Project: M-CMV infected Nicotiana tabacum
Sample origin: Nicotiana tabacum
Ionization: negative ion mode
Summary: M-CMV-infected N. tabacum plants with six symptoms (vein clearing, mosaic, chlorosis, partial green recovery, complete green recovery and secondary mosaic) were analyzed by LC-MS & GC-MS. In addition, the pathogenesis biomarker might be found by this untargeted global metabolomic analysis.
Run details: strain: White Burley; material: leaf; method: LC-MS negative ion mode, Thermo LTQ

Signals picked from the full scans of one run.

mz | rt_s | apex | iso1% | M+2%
321.2 | 319 | 2.3e4 | 26 | -
551.2 | 319 | 2.3e4 | 32 | 11
671.3 | 319 | 1.0e4 | 33 | -
238.5 | 319 | 9.7e3 | - | -
681.2 | 319 | 7.5e3 | - | -
698.1 | 319 | 6.0e3 | - | -
213.2 | 319 | 5.2e5 | 14 | 2
833.7 | 319 | 4.0e4 | 38 | -
946.8 | 319 | 1.3e4 | - | -
909.3 | 319 | 7.4e3 | - | -
657.2 | 319 | 5.2e3 | - | -
841.7 | 320 | 7.0e3 | 57 | -
299.4 | 320 | 2.1e4 | - | -
593.2 | 321 | 4.5e4 | 27 | -
988.8 | 321 | 1.6e4 | - | -
309.3 | 321 | 1.4e4 | - | -
311.3 | 321 | 1.6e5 | 22 | 8
677.1 | 321 | 6.6e4 | 28 | 10
373.0 | 321 | 3.4e4 | 27 | -
577.5 | 321 | 2.2e4 | 32 | 16
613.4 | 321 | 1.4e4 | 57 | -
372.3 | 321 | 9.5e3 | - | -
642.7 | 321 | 8.2e3 | 29 | -
395.2 | 321 | 5.5e3 | 35 | -
709.6 | 322 | 1.5e4 | 43 | -
831.6 | 322 | 5.1e4 | 53 | -
431.4 | 322 | 1.8e4 | 22 | -
649.2 | 322 | 1.2e4 | - | -
707.6 | 322 | 8.4e3 | - | -
235.2 | 322 | 7.8e3 | - | -
421.4 | 322 | 7.1e3 | - | -
835.7 | 322 | 6.3e3 | 29 | -
254.5 | 323 | 3.5e6 | 15 | 2
253.6 | 323 | 1.2e6 | - | -
252.6 | 323 | 1.7e5 | - | -
509.4 | 323 | 1.2e5 | 20 | 6
508.4 | 323 | 5.9e4 | - | -
507.5 | 323 | 1.9e4 | - | -
300.3 | 323 | 1.5e4 | - | -
873.5 | 323 | 9.8e3 | - | -
353.3 | 323 | 8.4e3 | 31 | -
527.4 | 323 | 7.3e3 | - | -
183.2 | 323 | 6.6e3 | - | -
888.3 | 323 | 6.1e3 | - | -
913.4 | 323 | 5.9e4 | 54 | -
505.4 | 323 | 1.9e4 | 43 | -
655.7 | 323 | 1.0e4 | - | -
708.8 | 323 | 6.8e3 | - | -
737.6 | 323 | 6.1e3 | 46 | -
227.3 | 323 | 1.0e5 | 17 | 3
647.8 | 323 | 2.3e4 | 33 | 28
277.3 | 324 | 2.4e5 | 18 | -
397.3 | 324 | 5.6e3 | - | -
635.1 | 324 | 1.8e4 | 38 | -
295.4 | 324 | 5.5e3 | 32 | -
325.4 | 325 | 2.2e5 | 22 | 7
387.0 | 325 | 3.6e4 | 24 | 12
669.6 | 325 | 1.1e4 | 62 | 29
656.8 | 325 | 9.1e3 | 57 | -
529.5 | 325 | 8.2e3 | 35 | -
386.3 | 325 | 7.2e3 | - | -
485.3 | 325 | 1.3e4 | - | -
221.3 | 325 | 7.6e3 | 19 | -
293.3 | 326 | 2.2e4 | 21 | -
912.9 | 326 | 1.1e4 | - | -
321.4 | 326 | 9.6e3 | - | -
673.3 | 326 | 6.2e3 | 60 | -
301.4 | 327 | 2.3e4 | 21 | -
957.5 | 327 | 8.6e3 | - | -
775.4 | 327 | 3.0e4 | - | -
433.4 | 327 | 2.2e4 | 25 | -
269.4 | 327 | 1.0e4 | - | -
981.4 | 327 | 7.7e3 | 94 | -
244.3 | 327 | 7.1e3 | - | -
595.6 | 327 | 6.4e3 | - | -
753.4 | 327 | 5.9e3 | 51 | -
485.3 | 327 | 2.7e4 | 21 | 8
909.5 | 327 | 2.3e4 | 80 | -
271.4 | 327 | 1.7e4 | - | -
653.7 | 327 | 1.4e4 | - | -
270.5 | 327 | 1.0e4 | - | -
507.5 | 327 | 1.0e4 | - | -
957.4 | 327 | 9.6e3 | 59 | -
908.9 | 327 | 6.8e3 | - | -
752.4 | 327 | 6.6e3 | - | -
556.5 | 328 | 7.5e3 | 40 | -
956.4 | 328 | 7.1e3 | - | -
843.8 | 328 | 6.6e3 | - | -
329.3 | 328 | 5.3e3 | - | -
713.6 | 328 | 5.3e3 | - | -
481.4 | 328 | 7.9e4 | 36 | 12
241.3 | 328 | 4.0e4 | - | -
923.0 | 328 | 3.8e4 | - | -
646.8 | 328 | 3.4e4 | - | -
242.3 | 328 | 1.4e4 | - | -
776.4 | 328 | 1.4e4 | - | -
550.7 | 328 | 7.6e3 | 48 | -
783.6 | 328 | 7.5e3 | 39 | 21
935.4 | 329 | 4.5e5 | 48 | -
923.7 | 329 | 1.8e5 | 72 | -
